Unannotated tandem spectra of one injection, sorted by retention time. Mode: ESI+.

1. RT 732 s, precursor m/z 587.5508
80.9483 119 | 90.9745 145 | 107.9645 114 | 135.0006 101 | 148.9812 89 | 158.9672 151 | 159.9688 130 | 162.9989 134 | 176.0710 203 | 184.8910 97 | 200.9532 93 | 216.9245 354 | 218.9253 84 | 231.0657 97 | 249.0899 125 | 252.8847 99 | 255.1214 121 | 255.2262 104 | 262.1511 84 | 312.1736 106 | 343.2158 91 | 364.1751 86 | 421.2367 91 | 450.8449 91 | 461.1939 86 | 546.8226 102 | 565.3618 104 | 587.5500 999

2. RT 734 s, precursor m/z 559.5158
90.9763 174 | 96.0145 178 | 134.0202 152 | 135.0069 149 | 155.1104 159 | 158.9629 371 | 162.9956 159 | 176.0648 165 | 184.8847 181 | 204.9914 168 | 218.9180 197 | 226.9513 317 | 285.8015 184 | 291.9912 235 | 294.8856 146 | 300.9792 184 | 305.8683 165 | 325.2163 174 | 326.9321 159 | 330.9990 159 | 357.1403 193 | 358.1668 168 | 399.9368 171 | 457.3109 184 | 495.9975 235 | 498.4043 152 | 515.3151 336 | 559.5155 999

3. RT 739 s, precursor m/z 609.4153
90.9804 136 | 97.1010 108 | 109.1015 101 | 123.0833 118 | 135.0085 138 | 163.0051 94 | 176.0631 101 | 184.8811 95 | 200.9850 104 | 208.8899 88 | 234.0456 103 | 238.9090 94 | 271.9874 90 | 272.9849 87 | 282.2786 88 | 299.0491 103 | 323.3029 90 | 327.3436 113 | 334.9872 92 | 357.1497 99 | 380.9839 103 | 405.2235 106 | 407.9371 90 | 435.3219 95 | 441.2187 104 | 561.3229 110 | 601.7953 87 | 609.4177 999

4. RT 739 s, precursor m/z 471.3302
81.0718 143 | 134.9983 178 | 135.0260 185 | 169.0083 172 | 176.0667 220 | 200.9539 137 | 208.8957 140 | 227.1243 121 | 267.0012 140 | 268.9927 159 | 270.9721 185 | 271.9579 162 | 287.1757 130 | 289.0686 86 | 290.9813 92 | 296.9250 156 | 321.2082 207 | 357.1610 127 | 401.1761 127 | 412.0547 115 | 415.3203 134 | 425.2773 159 | 427.2719 175 | 427.3130 188 | 433.0024 102 | 455.0205 181 | 469.3784 267 | 471.3286 999

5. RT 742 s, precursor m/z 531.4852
80.9482 107 | 90.9775 96 | 135.0051 109 | 138.9039 90 | 140.9732 97 | 150.9797 97 | 176.0655 85 | 176.0892 123 | 184.8854 86 | 196.2308 121 | 199.0702 97 | 201.1257 127 | 219.0574 109 | 219.8761 109 | 225.0139 88 | 226.9542 142 | 240.8606 114 | 290.1034 90 | 291.0692 85 | 294.9823 83 | 323.8067 90 | 339.0154 90 | 395.8147 118 | 451.7905 97 | 529.1729 85 | 529.2277 85 | 529.3420 114 | 531.4847 999

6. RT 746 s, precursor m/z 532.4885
90.9761 200 | 134.0228 123 | 136.0092 118 | 158.0183 110 | 158.9636 385 | 159.0030 136 | 162.9967 136 | 198.9745 112 | 217.0757 108 | 217.9405 114 | 226.9512 999 | 239.1357 133 | 273.7927 131 | 283.9233 118 | 295.7471 108 | 363.9883 118 | 381.8031 183 | 383.4467 118 | 391.0786 123 | 397.9723 256 | 426.7942 230 | 452.7874 110 | 489.8102 295 | 513.1893 118 | 530.0045 129 | 530.3386 114 | 530.8499 131 | 532.4893 157

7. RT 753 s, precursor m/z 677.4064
97.0010 122 | 134.0184 111 | 158.9596 116 | 190.0183 107 | 198.9581 130 | 216.9262 107 | 218.9193 122 | 226.9451 171 | 226.9684 159 | 228.9191 103 | 271.1158 130 | 282.2182 97 | 288.9478 93 | 301.2288 99 | 306.8891 99 | 322.9846 93 | 352.9171 128 | 367.1512 91 | 371.9278 126 | 406.9858 95 | 495.2594 97 | 540.4540 116 | 608.3960 93 | 609.3181 105 | 640.4019 95 | 646.4375 95 | 655.6381 95 | 677.4058 999

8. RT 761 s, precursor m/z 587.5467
82.9454 91 | 132.9891 125 | 148.0311 94 | 159.0369 106 | 159.1422 96 | 185.8810 94 | 216.9241 446 | 226.9541 119 | 230.9834 113 | 239.1172 98 | 239.2494 127 | 243.9395 121 | 256.8253 121 | 256.9081 125 | 284.8820 127 | 286.8380 89 | 314.8582 111 | 388.2062 89 | 397.2151 91 | 423.2123 111 | 431.2036 96 | 432.9969 89 | 465.0093 100 | 474.3956 128 | 553.3480 117 | 578.7193 106 | 584.4960 89 | 587.5470 999

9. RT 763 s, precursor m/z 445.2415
106.9486 108 | 107.9666 84 | 170.9628 91 | 176.0663 292 | 177.0112 120 | 184.8883 108 | 184.9748 77 | 216.9214 146 | 221.0746 96 | 226.9655 103 | 240.9719 101 | 245.1121 113 | 248.9895 168 | 250.1829 101 | 283.0873 122 | 290.1815 67 | 300.1500 113 | 321.1547 110 | 323.1563 156 | 341.1933 180 | 353.2310 165 | 354.2180 57 | 367.1095 103 | 399.2346 192 | 400.2462 86 | 443.1958 65 | 443.3329 134 | 445.2408 999

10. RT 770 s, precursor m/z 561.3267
90.9772 226 | 123.9078 122 | 135.0013 142 | 158.9645 319 | 162.0505 253 | 179.8666 163 | 190.9301 172 | 226.9526 303 | 230.9852 149 | 238.0168 131 | 254.8909 120 | 281.2855 237 | 282.2832 142 | 284.9513 122 | 339.1528 163 | 343.2212 147 | 368.1518 138 | 423.0644 136 | 427.0315 129 | 430.3240 163 | 445.2425 136 | 515.3194 362 | 538.3656 131 | 555.1073 142 | 557.3764 149 | 559.3885 685 | 559.5226 671 | 561.3267 999

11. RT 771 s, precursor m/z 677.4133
107.9650 131 | 129.8659 136 | 132.9879 153 | 135.0036 246 | 189.0533 117 | 214.9824 115 | 216.9514 129 | 226.9509 146 | 244.0625 131 | 266.9082 127 | 297.3342 124 | 336.9799 153 | 352.8069 151 | 354.9721 124 | 371.1750 122 | 373.2344 151 | 417.0429 120 | 425.0456 136 | 442.8884 127 | 470.7996 112 | 492.8551 120 | 540.1335 117 | 540.2075 127 | 548.8492 112 | 629.3111 117 | 671.4382 124 | 675.4691 160 | 677.4103 999

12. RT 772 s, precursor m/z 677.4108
117.0997 117 | 135.0076 263 | 162.9951 110 | 176.9504 120 | 184.8910 151 | 189.0852 110 | 200.9563 125 | 216.9247 153 | 226.9519 117 | 237.0108 125 | 252.8848 141 | 255.9794 105 | 258.0732 125 | 289.1193 117 | 311.2577 115 | 315.9430 105 | 338.0100 108 | 399.2335 120 | 406.8297 101 | 498.9705 127 | 551.3129 151 | 577.4545 122 | 597.2104 149 | 616.9924 120 | 641.9174 110 | 650.6295 137 | 675.4525 115 | 677.4061 999

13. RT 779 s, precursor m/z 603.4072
165.0566 123 | 180.9438 140 | 216.9145 102 | 226.9469 86 | 329.2424 100 | 330.7609 77 | 385.1845 88 | 398.2697 68 | 409.3744 102 | 429.9166 112 | 533.0336 79 | 537.3906 999 | 538.2507 88 | 538.4032 373 | 539.3944 91 | 543.6229 107 | 557.4941 142 | 559.3732 112 | 565.0006 107 | 565.1991 116 | 594.1472 123 | 601.2912 77 | 601.3367 98 | 601.3993 158 | 601.4560 95 | 601.5264 149 | 601.8812 68 | 603.4034 657

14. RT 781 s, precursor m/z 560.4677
70.0495 733 | 105.0002 796 | 177.1033 556 | 267.1628 708 | 289.9877 847 | 298.9588 468 | 361.1418 771 | 369.2979 607 | 377.4408 417 | 381.4678 417 | 400.1761 569 | 408.1286 632 | 409.2296 569 | 416.1876 860 | 435.3828 455 | 457.2750 392 | 496.1002 544 | 506.6938 341 | 515.3160 999 | 516.3162 379 | 518.9512 708 | 519.9888 379 | 527.4265 796 | 536.3674 733 | 550.2009 379 | 557.4565 518 | 558.3855 480 | 558.8185 354

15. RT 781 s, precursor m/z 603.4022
90.0535 105 | 203.1346 102 | 228.8725 127 | 237.0224 92 | 239.1264 82 | 321.2179 134 | 371.1682 94 | 373.8616 111 | 394.2020 86 | 455.9440 77 | 470.9814 69 | 473.3052 48 | 531.0712 63 | 537.3954 999 | 538.3928 332 | 538.9104 88 | 539.2797 63 | 539.3958 94 | 539.4735 123 | 539.7506 56 | 545.9521 52 | 557.4425 59 | 580.6673 69 | 589.0126 82 | 601.3887 111 | 601.4473 96 | 601.5113 92 | 603.4072 625

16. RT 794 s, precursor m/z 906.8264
90.9813 126 | 140.0661 124 | 158.9653 175 | 226.9535 751 | 226.9932 190 | 227.9593 129 | 241.2065 117 | 265.0072 119 | 283.0194 999 | 283.7935 124 | 284.2390 150 | 287.2382 152 | 301.0252 119 | 341.3053 161 | 362.9233 379 | 364.9493 119 | 367.7611 126 | 430.9134 660 | 431.9275 143 | 498.9145 225 | 566.8936 182 | 627.5328 966 | 628.5383 269 | 634.8752 168 | 649.5197 349 | 650.5113 255 | 692.8555 122 | 702.8641 145

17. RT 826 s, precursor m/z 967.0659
160.9659 173 | 193.9678 128 | 198.9691 149 | 208.9787 110 | 252.9286 163 | 261.8901 105 | 290.0085 264 | 307.8821 240 | 341.9169 133 | 432.1666 126 | 499.5072 152 | 526.8796 170 | 578.6581 110 | 715.1537 110 | 738.5568 117 | 748.6989 117 | 758.6966 117 | 789.4115 170 | 793.4771 182 | 830.0389 128 | 870.9993 147 | 875.5518 114 | 913.3785 156 | 922.0091 999 | 922.1164 110 | 923.0119 287 | 924.0157 149 | 946.4503 145

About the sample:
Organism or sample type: Mus musculus
MS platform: maXis
Extract: ethanol-water (9:1)
Health: healthy
Sex: female
Genotype: specific pathogen free
Method: extraction ethanol-water (9:1); C18 positive ESI
Study: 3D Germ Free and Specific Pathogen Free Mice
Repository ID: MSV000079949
